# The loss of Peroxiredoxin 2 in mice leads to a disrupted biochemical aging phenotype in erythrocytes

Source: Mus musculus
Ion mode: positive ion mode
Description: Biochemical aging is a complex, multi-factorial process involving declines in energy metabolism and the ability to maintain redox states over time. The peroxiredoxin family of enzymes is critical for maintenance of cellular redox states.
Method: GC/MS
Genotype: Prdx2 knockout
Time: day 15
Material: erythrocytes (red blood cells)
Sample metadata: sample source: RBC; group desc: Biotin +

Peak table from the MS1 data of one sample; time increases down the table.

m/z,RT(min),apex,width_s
322.9,15.61,6.0e4,1
340.2,15.62,1.4e5,2
134.2,15.62,9.5e4,3
326.6,15.62,1.3e5,2
353.1,15.62,6.5e4,2
356.3,15.62,6.2e4,4
131.1,15.62,8.7e4,2
194.6,15.62,6.4e4,2
353.3,15.63,7.1e4,2
402.1,15.63,6.0e4,2
250.2,15.63,6.0e4,1
251.2,15.63,1.1e5,1
266.6,15.63,9.6e4,3
339.8,15.63,8.4e4,2
165.0,15.64,7.4e4,5
117.1,15.64,6.6e4,3
205.7,15.64,2.1e5,2
356.1,15.64,8.5e4,4
197.0,15.65,1.0e5,5
197.3,15.66,9.3e4,2
223.2,15.66,8.0e4,3
132.0,15.66,6.2e4,1
328.1,15.66,1.1e5,2
431.2,15.67,8.1e4,2
430.1,15.67,1.6e5,1
97.0,15.67,8.4e4,6
121.0,15.67,8.3e4,2
202.8,15.67,6.4e4,4
178.1,15.67,6.3e4,1
134.1,15.68,6.5e4,2
278.9,15.68,6.2e4,4
211.1,15.68,6.1e4,2
280.1,15.69,1.2e5,9
550.4,15.69,6.9e4,2
284.1,15.69,6.2e4,2
163.1,15.69,1.2e5,3
254.1,15.69,6.5e4,1
146.1,15.69,1.0e5,5
103.0,15.70,7.2e4,5
279.1,15.70,1.1e5,2
